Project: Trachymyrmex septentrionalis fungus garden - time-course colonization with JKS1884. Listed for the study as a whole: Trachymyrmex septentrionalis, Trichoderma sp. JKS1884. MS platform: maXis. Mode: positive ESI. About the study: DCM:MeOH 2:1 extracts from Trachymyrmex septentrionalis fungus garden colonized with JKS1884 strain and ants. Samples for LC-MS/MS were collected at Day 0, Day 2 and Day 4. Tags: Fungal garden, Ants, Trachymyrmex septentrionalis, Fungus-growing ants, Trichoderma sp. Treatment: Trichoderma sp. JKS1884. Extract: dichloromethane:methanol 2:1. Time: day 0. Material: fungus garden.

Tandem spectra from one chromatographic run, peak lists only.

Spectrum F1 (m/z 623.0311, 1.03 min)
393.9707 (23), 413.9762 (16), 415.9709 (13), 455.9869 (19), 475.9927 (22), 477.9882 (36), 540.0049 (100), 541.0055 (12), 558.0160 (37), 623.0311 (97)

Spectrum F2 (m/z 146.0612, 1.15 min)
104.0520 (11), 117.0607 (18), 118.0651 (7), 119.0512 (6), 128.0514 (9), 146.0622 (100)

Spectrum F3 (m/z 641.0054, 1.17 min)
107.0904 (16), 269.9759 (14), 292.1233 (11), 374.4204 (11), 582.0307 (13), 601.9639 (11), 602.0235 (100), 603.0255 (24), 621.9874 (11), 641.0034 (18)

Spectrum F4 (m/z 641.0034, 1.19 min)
203.0486 (13), 276.0576 (13), 283.1455 (11), 303.0958 (14), 305.0532 (12), 338.1662 (13), 533.9833 (11), 601.9601 (11), 602.0170 (100), 640.9976 (14)

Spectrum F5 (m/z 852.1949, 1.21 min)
116.0727 (24), 117.0763 (7), 229.1554 (66), 230.1597 (14), 231.1714 (100), 232.1756 (17), 233.1546 (6), 622.0251 (55), 623.0220 (11), 808.0076 (10)

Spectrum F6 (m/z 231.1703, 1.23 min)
106.0735 (8), 116.0730 (100), 117.0752 (12), 121.0683 (10), 124.0885 (8), 128.0696 (8), 132.1025 (17), 157.0701 (12), 167.0720 (7), 214.0614 (9)

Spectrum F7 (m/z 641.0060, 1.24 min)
239.0874 (9), 311.1748 (10), 325.1541 (9), 435.1182 (9), 582.0180 (13), 602.0236 (100), 603.0262 (13), 635.8754 (10), 637.9814 (10), 639.3010 (10)

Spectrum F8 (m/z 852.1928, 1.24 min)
116.0730 (27), 229.1589 (46), 230.1596 (26), 231.1701 (100), 232.1778 (12), 233.1684 (10), 416.0706 (8), 622.0245 (65), 623.0275 (14), 807.9938 (13)

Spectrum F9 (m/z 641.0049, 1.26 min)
207.0574 (6), 289.1039 (8), 297.1309 (9), 346.2637 (7), 433.2039 (6), 527.0457 (8), 595.1130 (7), 602.0206 (100), 603.0272 (14), 640.9993 (9)

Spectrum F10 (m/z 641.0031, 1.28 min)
151.0777 (9), 234.1263 (12), 237.0793 (9), 248.9464 (10), 299.0844 (11), 309.1188 (9), 353.1223 (9), 602.0204 (100), 603.0183 (18), 640.9947 (16)

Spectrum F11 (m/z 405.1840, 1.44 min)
98.1007 (10), 128.0717 (22), 133.0509 (11), 144.1020 (82), 187.1108 (9), 244.1166 (36), 246.1006 (35), 247.1024 (16), 248.1332 (9), 262.1265 (100)

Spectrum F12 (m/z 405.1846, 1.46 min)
97.0615 (7), 128.0732 (7), 133.0509 (8), 144.1019 (48), 145.1081 (7), 157.0670 (8), 241.1584 (12), 244.1192 (16), 246.0975 (34), 262.1265 (100)

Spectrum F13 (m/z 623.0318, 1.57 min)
393.9697 (21), 413.9755 (16), 415.9715 (14), 455.9868 (20), 475.9931 (24), 477.9887 (42), 540.0057 (100), 541.0071 (13), 558.0170 (32), 623.0335 (95)

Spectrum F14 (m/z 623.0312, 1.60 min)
331.9525 (13), 393.9689 (23), 413.9751 (16), 415.9711 (14), 455.9857 (20), 475.9921 (23), 477.9878 (40), 540.0046 (100), 558.0155 (35), 623.0316 (95)

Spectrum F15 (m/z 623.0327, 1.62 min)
393.9692 (20), 413.9761 (13), 415.9712 (13), 455.9851 (18), 475.9916 (23), 477.9874 (40), 540.0040 (96), 541.0072 (12), 558.0143 (34), 623.0309 (100)

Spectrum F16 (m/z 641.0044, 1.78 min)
186.0892 (9), 191.9301 (9), 216.1785 (9), 233.1279 (8), 281.9366 (8), 351.9609 (11), 451.9871 (8), 602.0251 (100), 603.0233 (20), 641.0051 (12)

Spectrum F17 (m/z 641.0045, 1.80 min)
329.9666 (9), 356.9765 (7), 367.1872 (7), 456.0149 (7), 499.9919 (10), 540.0101 (8), 582.0416 (9), 602.0289 (100), 603.0238 (20), 641.0080 (23)

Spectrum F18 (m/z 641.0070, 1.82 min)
152.0641 (7), 201.0879 (8), 276.0846 (13), 309.1274 (8), 457.1414 (9), 461.0703 (10), 518.0090 (8), 582.0198 (8), 602.0178 (100), 603.0348 (11)

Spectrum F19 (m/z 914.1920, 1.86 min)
136.0774 (12), 291.1497 (10), 293.0952 (11), 293.1343 (17), 293.1718 (100), 294.1756 (11), 295.1168 (10), 295.1622 (25), 622.0359 (13), 644.0118 (25)

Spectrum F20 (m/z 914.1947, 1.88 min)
136.0770 (17), 293.1075 (8), 293.1715 (100), 294.1715 (15), 295.1640 (19), 622.0359 (11), 644.0075 (19), 645.0029 (4)

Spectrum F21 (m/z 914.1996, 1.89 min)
136.0786 (29), 289.1471 (7), 291.1151 (7), 292.1290 (5), 293.0972 (10), 293.1711 (100), 294.1767 (20), 295.1628 (17), 622.0232 (8), 644.0176 (14)

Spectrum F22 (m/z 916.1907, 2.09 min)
136.0770 (97), 137.0810 (9), 278.1335 (9), 293.1318 (10), 293.1732 (53), 294.1786 (10), 295.1644 (100), 296.1724 (15), 622.0285 (15), 644.0109 (18)

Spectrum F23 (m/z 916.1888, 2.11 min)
136.0773 (100), 137.0790 (10), 293.1718 (52), 294.1718 (14), 295.1208 (8), 295.1626 (85), 296.1667 (20), 297.1335 (7), 622.0316 (25), 644.0126 (13)

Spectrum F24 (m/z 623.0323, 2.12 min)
331.9524 (12), 393.9698 (24), 413.9754 (16), 415.9712 (14), 455.9880 (21), 475.9925 (24), 477.9884 (41), 540.0059 (100), 558.0155 (36), 623.0310 (99)

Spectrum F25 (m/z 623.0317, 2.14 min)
393.9700 (22), 413.9759 (17), 415.9725 (15), 455.9864 (21), 475.9933 (24), 477.9893 (40), 540.0056 (100), 541.0079 (13), 558.0162 (36), 623.0320 (90)

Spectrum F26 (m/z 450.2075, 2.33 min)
133.0496 (46), 144.1039 (100), 190.0706 (22), 198.1104 (20), 209.1304 (57), 255.1344 (56), 256.0791 (37), 257.0834 (17), 300.1546 (51), 432.2048 (18)

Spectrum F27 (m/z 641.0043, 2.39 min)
233.1197 (22), 301.0754 (28), 306.0647 (22), 339.1001 (21), 363.1676 (31), 365.1245 (20), 601.9570 (23), 602.0236 (100), 603.0544 (22), 622.0288 (21)

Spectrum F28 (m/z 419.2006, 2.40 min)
103.0454 (5), 128.0724 (10), 133.0509 (79), 134.0529 (7), 144.1026 (17), 216.1207 (5), 230.1377 (7), 258.1325 (33), 276.1452 (100), 277.1420 (7)

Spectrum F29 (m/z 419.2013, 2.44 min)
128.0764 (8), 129.0756 (6), 133.0515 (97), 144.1026 (27), 216.1181 (7), 230.1413 (6), 258.1331 (40), 259.1400 (6), 276.1446 (100), 277.1475 (15)

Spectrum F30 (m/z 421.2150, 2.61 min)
98.1003 (12), 133.0512 (75), 136.0742 (7), 144.1033 (13), 187.1115 (7), 243.1698 (8), 258.1323 (31), 262.1269 (11), 276.1439 (100), 277.1490 (16)

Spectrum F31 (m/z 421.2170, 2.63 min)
98.0999 (7), 115.0416 (7), 133.0516 (87), 144.1037 (20), 217.0986 (5), 258.1335 (28), 262.1287 (17), 263.1292 (7), 276.1433 (100), 277.1459 (13)

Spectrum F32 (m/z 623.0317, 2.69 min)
393.9694 (23), 413.9762 (15), 415.9716 (14), 455.9867 (20), 475.9927 (22), 477.9890 (38), 540.0056 (100), 541.0081 (12), 558.0165 (35), 623.0320 (95)

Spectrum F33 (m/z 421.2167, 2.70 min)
98.0995 (12), 133.0507 (85), 134.0569 (5), 144.1036 (54), 216.1261 (7), 244.1174 (12), 258.1354 (13), 262.1285 (100), 263.1313 (10), 276.1436 (49)

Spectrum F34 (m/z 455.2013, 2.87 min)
132.0807 (8), 133.0524 (46), 134.0593 (6), 144.1044 (32), 178.0849 (8), 228.1355 (8), 244.1184 (22), 262.1299 (100), 263.1325 (18), 310.1227 (8)

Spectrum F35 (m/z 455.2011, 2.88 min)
98.0996 (6), 132.0840 (5), 133.0508 (61), 134.0532 (5), 144.1043 (16), 178.0889 (7), 216.1215 (5), 244.1151 (19), 262.1285 (100), 263.1349 (9)

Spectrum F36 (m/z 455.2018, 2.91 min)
130.0871 (8), 133.0519 (55), 144.1046 (15), 178.0872 (14), 215.1389 (14), 228.1337 (15), 239.0888 (8), 244.1193 (20), 262.1266 (100), 263.1333 (13)

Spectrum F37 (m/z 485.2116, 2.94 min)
133.0510 (100), 134.0537 (10), 136.0758 (42), 148.0775 (69), 149.0799 (17), 194.0820 (22), 307.1614 (9), 308.1117 (25), 326.1235 (68), 327.1298 (11)

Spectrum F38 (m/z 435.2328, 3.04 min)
98.1002 (6), 133.0512 (100), 134.0545 (8), 144.1023 (15), 257.1841 (5), 258.1332 (19), 259.1376 (4), 276.1437 (93), 277.1463 (15)

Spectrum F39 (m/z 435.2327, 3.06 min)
98.1001 (8), 115.0403 (5), 132.0668 (8), 133.0513 (100), 134.0533 (7), 144.1029 (14), 258.1340 (16), 276.1439 (76), 277.1468 (9)

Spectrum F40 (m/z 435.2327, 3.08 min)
98.1003 (11), 115.0418 (6), 132.0677 (25), 133.0512 (100), 144.1044 (12), 234.1116 (10), 245.1485 (13), 258.1331 (25), 276.1434 (92), 277.1479 (13)

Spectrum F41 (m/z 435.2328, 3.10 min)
98.0992 (6), 133.0513 (100), 134.0545 (5), 144.1029 (14), 258.1329 (23), 276.1436 (86), 277.1464 (12)

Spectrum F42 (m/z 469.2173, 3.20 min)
133.0513 (82), 134.0543 (8), 144.1040 (8), 196.1443 (5), 197.1259 (6), 214.1546 (9), 242.1491 (8), 258.1337 (29), 276.1436 (100), 277.1474 (10)

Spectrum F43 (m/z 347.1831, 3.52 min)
145.0661 (39), 159.0810 (29), 203.1073 (100), 225.1293 (47), 265.1607 (84), 283.1331 (31), 283.1690 (90), 311.1606 (30), 329.1718 (29), 347.1812 (83)

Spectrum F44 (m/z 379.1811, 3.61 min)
166.0540 (12), 178.0505 (26), 220.0587 (9), 220.0972 (100), 221.1002 (14), 234.1112 (35), 299.1621 (9), 315.1540 (9), 377.1567 (11), 377.1901 (12)

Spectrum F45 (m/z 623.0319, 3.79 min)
331.9537 (14), 393.9705 (21), 413.9755 (15), 415.9711 (14), 455.9880 (19), 475.9926 (25), 477.9877 (40), 540.0049 (100), 558.0154 (32), 623.0313 (95)

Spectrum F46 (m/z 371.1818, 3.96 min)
107.0913 (10), 133.1003 (19), 135.1231 (11), 145.1030 (11), 173.1311 (10), 175.1505 (12), 213.1590 (11), 215.1794 (10), 247.9329 (10), 371.1804 (100)

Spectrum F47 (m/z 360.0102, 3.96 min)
121.1060 (75), 189.1252 (65), 201.1296 (67), 265.1225 (100), 265.1567 (89), 293.1555 (61), 297.1561 (65), 299.1631 (82), 315.1498 (94), 317.1695 (87)

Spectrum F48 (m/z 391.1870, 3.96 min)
178.0508 (54), 179.0579 (5), 192.0668 (16), 222.0406 (4), 232.0967 (10), 234.1120 (100), 235.1151 (9), 389.1903 (7), 389.2586 (5)

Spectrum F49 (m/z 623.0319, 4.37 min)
331.9533 (13), 393.9702 (23), 413.9755 (15), 415.9724 (14), 455.9875 (19), 475.9944 (23), 477.9889 (39), 540.0056 (98), 558.0163 (34), 623.0322 (100)

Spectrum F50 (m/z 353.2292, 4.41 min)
119.0878 (36), 145.1050 (23), 147.1152 (23), 157.1010 (26), 159.1156 (24), 173.1337 (34), 199.1490 (22), 269.1861 (21), 315.1925 (23), 353.2248 (100)

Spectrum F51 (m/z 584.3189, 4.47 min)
104.1095 (8), 161.1260 (8), 184.0736 (100), 193.0781 (8), 303.1172 (10), 312.1171 (8), 424.2069 (9), 475.9908 (12), 496.2416 (10), 558.0131 (29)

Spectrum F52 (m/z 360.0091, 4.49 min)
148.0682 (60), 149.1344 (59), 151.0776 (70), 173.1333 (60), 218.1431 (60), 225.1139 (60), 239.1067 (79), 253.1586 (74), 255.2096 (68), 357.1967 (100)

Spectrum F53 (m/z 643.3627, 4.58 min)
185.0964 (28), 203.1046 (13), 267.1739 (9), 313.1797 (100), 314.1819 (18), 331.1891 (64), 332.1911 (13)

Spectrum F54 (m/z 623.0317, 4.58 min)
393.9701 (19), 413.9753 (14), 415.9717 (12), 455.9863 (19), 475.9929 (20), 477.9889 (37), 540.0065 (100), 541.0078 (12), 558.0171 (32), 623.0314 (96)

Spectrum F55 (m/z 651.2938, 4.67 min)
187.0721 (5), 315.1579 (12), 337.1397 (100), 338.1429 (23), 339.1565 (5), 355.1526 (5)

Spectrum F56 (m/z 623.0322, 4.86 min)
331.9521 (12), 393.9692 (24), 413.9742 (13), 415.9711 (12), 455.9846 (21), 475.9925 (24), 477.9881 (36), 540.0047 (100), 558.0152 (31), 623.0314 (97)

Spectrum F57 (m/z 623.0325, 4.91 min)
393.9696 (23), 413.9763 (13), 415.9725 (14), 455.9867 (21), 475.9926 (25), 477.9894 (38), 540.0052 (100), 541.0082 (12), 558.0174 (33), 623.0316 (92)

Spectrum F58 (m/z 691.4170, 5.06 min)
207.0962 (7), 217.0785 (4), 301.1385 (5), 351.2144 (8), 355.1812 (10), 357.2053 (100), 358.2071 (24), 359.2131 (13), 375.2149 (19), 394.2222 (5)

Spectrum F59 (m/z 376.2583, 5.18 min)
208.1445 (4), 209.1286 (21), 218.1293 (7), 275.1753 (10), 292.2014 (28), 293.1870 (17), 302.1853 (31), 303.1879 (5), 358.2466 (3), 376.2581 (100)

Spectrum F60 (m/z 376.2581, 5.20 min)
208.1440 (6), 209.1285 (23), 218.1293 (10), 275.1750 (12), 292.2012 (34), 293.1862 (20), 302.1855 (37), 303.1881 (6), 358.2475 (4), 376.2578 (100)
